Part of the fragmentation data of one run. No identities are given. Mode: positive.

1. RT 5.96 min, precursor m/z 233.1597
102.9404 211
128.0603 191
175.1480 241
215.0831 90
215.1403 999
216.1393 221
217.1395 306
217.2010 146
218.9111 135
221.1425 261
231.1722 186

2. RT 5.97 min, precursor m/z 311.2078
122.0615 999
135.0017 619
161.0472 352
227.9404 577
249.1339 436
250.1525 295
271.1664 648
272.1548 211
277.1175 479
289.1850 662
295.1254 577
295.1938 450
309.1353 225
309.1826 563
309.2321 506

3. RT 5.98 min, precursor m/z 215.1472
102.0923 684
116.0030 618
141.0634 565
145.0976 565
154.8632 539
164.0689 776
171.7885 631
175.1114 710
191.0985 999
193.0869 710
198.0902 736
199.0688 355
213.1338 605
213.1646 513

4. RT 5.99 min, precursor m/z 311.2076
125.0608 999
160.0968 687
191.8143 94
212.0563 609
229.9097 827
240.1187 827
268.1065 703
271.1582 437
271.9189 687
272.1716 500
273.8878 640
308.3281 312
309.1812 968
309.2337 921

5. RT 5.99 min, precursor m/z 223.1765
96.1049 202
99.0790 245
107.0899 298
108.0889 223
111.0779 245
121.1028 271
130.9771 159
133.0966 223
135.1117 191
139.0171 175
158.9634 282
175.1535 250
177.1633 999
178.1685 425
183.9570 53
184.9839 138
187.1417 255
191.0077 255
194.9827 266
200.9909 234
207.0387 271
214.1127 85
221.1920 282

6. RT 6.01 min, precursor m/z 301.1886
211.0594 176
233.1555 157
240.1004 163
245.0495 157
258.2457 150
263.1579 118
264.3051 154
265.1112 74
283.1468 125
285.1517 106
285.2189 186
299.1097 999
299.1852 230

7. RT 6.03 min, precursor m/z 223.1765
101.9497 74
105.0672 122
107.0035 91
121.0980 60
122.1012 103
123.0816 122
131.0136 103
135.0782 110
135.1129 110
137.9658 58
140.0631 84
141.9534 82
145.1024 77
159.0788 82
176.1451 122
177.1629 999
178.1673 178
200.9740 125
204.0577 67
204.1145 127
204.1742 125
205.1540 108
213.0630 96
221.1895 226

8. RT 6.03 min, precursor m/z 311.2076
161.0954 647
235.1650 318
243.9355 500
249.1454 329
250.1529 431
251.2020 465
255.0864 102
267.1560 999
269.1469 409
269.9898 329
273.2461 114
296.1283 500
309.1743 295

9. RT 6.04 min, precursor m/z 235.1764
121.1007 216
133.1059 378
165.0619 230
165.1284 223
167.0851 230
179.1073 317
180.1127 297
189.1560 216
195.1384 216
207.1247 236
215.1389 304
216.1470 310
217.1897 277
218.1643 236
218.1937 283
219.1677 297
221.1517 122
223.1090 425
233.0885 149
233.1537 999

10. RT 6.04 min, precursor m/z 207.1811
113.9718 709
135.0805 999
137.0930 902
137.1303 306
145.9906 789
146.9009 483
147.1132 564
149.1293 709
151.1433 886
177.1263 644
187.9538 935
189.1642 580
205.1563 532

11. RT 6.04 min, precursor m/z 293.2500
105.0672 104
124.1081 96
134.1017 138
140.1055 184
147.0794 200
158.0165 204
160.1306 999
161.1364 234
186.9567 58
189.1670 238
199.1419 104
201.1546 135
209.9406 108
217.1486 111
225.0211 165
229.0717 165
245.1865 150
246.1908 100
251.1893 158
273.2153 304
275.0516 100
275.9763 184
279.9173 261
291.1230 115
291.2079 207
291.3268 54

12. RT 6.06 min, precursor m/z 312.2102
105.0691 999
125.1319 982
140.9615 796
150.0647 931
161.0901 745
164.0100 813
212.1516 948
245.9718 864
249.0459 864
253.1289 813
271.1610 694
273.1766 694
278.1651 305
279.7204 474
289.1736 559
293.2551 728
294.0939 474
294.1826 152
305.1738 474
308.2124 288
308.7331 915
309.3347 237

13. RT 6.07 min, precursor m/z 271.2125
130.0647 506
135.0017 250
151.9132 237
170.1076 158
195.1186 427
213.0771 223
215.1376 309
229.9455 289
230.1568 256
231.1691 283
251.1983 217
253.2176 256
254.1896 999
255.1940 177
256.1931 105
269.2090 453

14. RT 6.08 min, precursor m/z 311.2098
107.0856 400
175.0373 463
194.0110 252
194.0387 316
241.1615 273
245.9092 494
249.1431 421
250.1176 158
250.1478 368
252.1199 494
269.1103 358
269.9630 400
271.1687 999
271.2690 484
272.1644 431
286.2371 610
289.1700 463
292.0703 210
293.2344 515
295.2208 442
309.1259 989
309.1721 757
309.2155 316
309.2400 337

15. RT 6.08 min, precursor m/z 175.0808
91.0504 168
95.0872 260
103.0574 270
105.0812 184
115.0509 525
117.0681 744
117.8726 122
118.0823 209
119.0834 209
144.0900 240
145.0636 999
145.0844 173
147.1104 189
154.8703 56
155.0610 173
156.1059 173
158.0937 240
158.1140 464
173.0763 693

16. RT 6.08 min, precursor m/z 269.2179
98.9885 999
106.0073 579
115.9556 594
119.0877 420
156.9648 608
172.9794 840
207.0555 507
219.1701 637
227.1358 739
229.1495 652
256.1420 753
258.1106 710

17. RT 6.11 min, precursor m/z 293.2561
142.1167 262
160.1339 999
161.1304 269
197.0997 338
226.9500 213
233.1609 379
233.1913 365
253.1573 351
265.1363 96
267.0481 207
273.2103 255
274.2133 193
277.0742 331
282.6866 269
291.1767 344
291.2249 303

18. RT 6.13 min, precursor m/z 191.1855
95.0842 333
105.0709 347
107.0876 395
108.0824 389
109.1030 333
119.0876 270
121.1003 548
123.0790 90
123.1181 465
128.9827 298
133.1031 381
135.1148 257
136.1181 402
147.1416 305
149.1348 500
149.9280 229
167.0691 305
167.9705 215
169.0916 340
172.1533 395
175.1481 999

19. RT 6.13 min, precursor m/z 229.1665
105.0648 566
133.0962 400
135.1194 422
139.0730 643
151.1096 500
153.1244 422
153.1515 666
155.0857 533
158.9579 322
167.1411 100
167.1591 222
185.1350 500
186.9556 643
187.1412 510
197.1079 999
209.1465 810
213.1505 366
227.1057 400
227.1566 488
227.1806 500

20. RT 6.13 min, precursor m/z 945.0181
281.1361 637
302.8142 534
311.1994 844
380.1174 551
436.9094 964
473.9252 637
476.3106 517
503.9368 500
546.8036 620
638.8164 654
645.8311 637
647.8351 482
693.9605 775
736.9921 603
741.6829 930
758.9165 809
767.3264 861
779.9781 637
787.0572 861
801.8745 603
815.8238 758
835.9116 500
836.8380 482
839.7070 999
874.8589 654
878.1756 517
878.4468 585
880.3232 500
881.5753 689
894.7872 620
898.4037 654
898.7676 654
920.3950 517
920.8900 913
926.9866 758
941.5771 603

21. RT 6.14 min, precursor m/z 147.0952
103.9535 999
104.0117 504
105.9498 663
111.1028 448
120.1104 411
121.9655 756
123.9624 457
124.0168 485
128.9533 448
129.1183 373
131.9585 625
131.9806 429
132.0668 625
133.0664 401
133.9631 476
135.0500 383
144.9787 737

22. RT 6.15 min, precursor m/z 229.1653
91.0522 556
116.0070 341
129.8905 386
135.1133 681
149.1310 590
153.1263 999
157.1019 386
163.9614 329
186.9561 307
195.1410 522
200.1449 409
209.1579 545
227.1566 545

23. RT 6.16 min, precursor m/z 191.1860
91.0560 297
95.0619 166
95.0852 205
98.9638 219
105.0663 214
107.0854 492
109.0616 283
109.0984 209
109.1150 219
110.9833 156
111.9866 248
116.9691 180
121.0993 624
122.1009 205
131.9624 273
132.0675 151
133.1084 273
134.0967 151
135.1113 278
136.1205 195
141.0748 190
149.1310 448
149.9841 166
150.1450 239
162.0636 292
163.1474 229
170.0711 209
173.0088 248
173.0919 731
173.1338 229
173.1809 88
175.1485 351
175.1741 151
180.0827 244
181.0793 999
189.1595 375

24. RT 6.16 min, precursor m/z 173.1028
88.0209 731
105.0669 731
108.0431 999
108.1134 303
133.1146 892
135.1171 571
144.0588 821
145.0636 749
147.1151 678
153.0851 535
154.9643 482
162.0763 410
167.9860 785

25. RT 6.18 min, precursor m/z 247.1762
105.0648 100
131.0838 112
135.1125 75
151.1096 128
157.0420 95
160.1266 126
161.1328 126
203.1797 123
205.1870 120
207.1756 100
208.1735 103
229.1549 999
230.1607 299
231.1750 142
245.0972 142
245.1203 154
245.1577 120

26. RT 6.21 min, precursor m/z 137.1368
92.0536 495
95.0831 339
96.0947 217
107.0833 208
109.0962 313
119.0853 243
120.0808 426
121.0427 547
121.0870 999
135.0729 269

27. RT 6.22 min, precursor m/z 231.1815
91.0519 75
117.9564 49
147.1580 54
147.9871 69
153.1214 65
158.0755 59
184.9719 61
185.1316 69
187.1160 59
190.1302 60
191.1813 79
229.1065 73
229.1565 999

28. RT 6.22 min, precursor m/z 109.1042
106.0642 632
107.0830 999

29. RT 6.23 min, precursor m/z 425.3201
107.9662 110
134.1100 118
154.0980 145
198.9440 140
207.1748 107
208.9514 112
215.1360 121
216.1396 110
219.0248 154
219.1349 450
229.1555 999
230.1584 233
231.1676 255
232.1735 123
233.1538 137
247.1690 102
248.1662 82
291.1584 112
291.2263 74
296.1947 96
313.2017 47
315.2369 77
322.7281 96
345.1562 145
351.1485 52
357.9410 82
369.1593 140
371.1615 143

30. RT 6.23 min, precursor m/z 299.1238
107.9682 386
121.9817 386
145.1182 652
155.1768 719
199.0507 639
203.1818 692
211.0535 732
220.2161 599
226.0685 346
239.2392 586
241.1048 426
241.1635 399
257.2441 999
258.0679 586
259.0790 719
261.1843 399
271.0779 652
275.0893 559
275.2510 533
283.1656 639
284.1827 480

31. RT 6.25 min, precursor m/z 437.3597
127.1131 52
228.1627 55
229.1561 999
230.1615 160
231.1707 430
247.1661 59
270.1808 45

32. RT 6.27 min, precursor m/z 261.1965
105.0660 487
111.0410 512
112.0856 718
121.0665 551
123.1244 807
135.0813 576
135.1158 615
143.0849 718
144.0720 500
146.0996 640
147.1212 705
167.0832 551
169.1031 602
177.1322 525
178.0948 525
187.1097 512
195.0028 359
199.1480 640
201.1354 589
201.1577 538
202.1608 551
203.1411 999
203.1752 397
203.8195 359
204.1435 602
215.1394 461
215.1831 371
219.1719 705
225.1649 538
235.0891 628
242.1584 692
243.1743 525
250.0690 243
250.8964 576
259.1179 423
259.1717 666

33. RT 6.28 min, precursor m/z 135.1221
91.0496 158
93.0714 127
115.9417 127
116.1046 135
117.0456 297
118.0510 78
119.0823 95
120.0854 58
121.0864 282
121.8340 66
122.0977 104
132.0641 124
133.0746 999

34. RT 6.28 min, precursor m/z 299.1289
103.0787 713
117.0930 856
194.9028 606
207.1653 583
211.0526 393
233.1467 369
241.1624 678
254.0771 202
258.9497 404
259.1259 571
259.1565 333
273.0786 345
283.1593 404
297.1496 999
297.2319 381
297.2594 416

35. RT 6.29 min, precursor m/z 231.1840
113.0904 98
146.1162 92
148.0855 83
149.9388 86
159.9463 83
161.0984 90
171.1141 81
176.1507 88
187.1475 105
195.1219 77
213.1851 73
215.1798 68
216.1588 94
228.1571 64
229.0958 62
229.1560 999
229.1952 51

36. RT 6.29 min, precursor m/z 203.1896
95.0823 395
101.9584 209
105.0638 439
107.0844 604
109.1002 538
121.0969 494
123.1109 395
133.1004 999
135.0048 461
145.1005 384
147.0919 406
147.1203 593
149.1344 538
157.0504 582
159.1194 505
160.8459 187
161.1312 626
175.1474 406
176.0055 373
189.1125 373
193.0125 220

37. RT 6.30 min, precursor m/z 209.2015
106.0678 43
107.0819 80
121.0990 41
130.0843 55
135.0764 41
137.0960 42
138.0972 41
148.1242 45
149.1139 42
159.1395 46
163.1086 137
164.1145 56
178.1315 99
190.1674 41
191.1761 86
192.1814 71
207.1741 999

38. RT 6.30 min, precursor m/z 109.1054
93.0559 999

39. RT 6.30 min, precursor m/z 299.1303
199.0529 633
233.1471 492
233.9125 113
239.1330 591
239.2654 450
241.1651 563
246.9124 872
247.0562 183
255.1498 422
256.0724 253
256.1552 422
256.1807 718
257.0445 591
257.1497 394
257.2423 999
257.8905 267
258.2454 718
259.2343 253
261.1794 549
270.1203 521
283.2592 534
292.1148 563
296.7376 464
297.0908 380
297.1834 788
297.2177 492
297.2417 352

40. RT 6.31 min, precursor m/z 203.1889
95.0900 593
97.9381 999
112.0348 874
114.9558 702
119.0842 796
120.0960 968
123.1175 609
132.0913 640
133.0994 702
135.0024 687
135.1180 734
143.9952 843
147.1184 640
163.1174 484
164.1355 968
171.0281 640
171.2025 749
179.9820 812
181.0835 671

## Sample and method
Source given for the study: Homo sapiens
Acquired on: maXis
Title: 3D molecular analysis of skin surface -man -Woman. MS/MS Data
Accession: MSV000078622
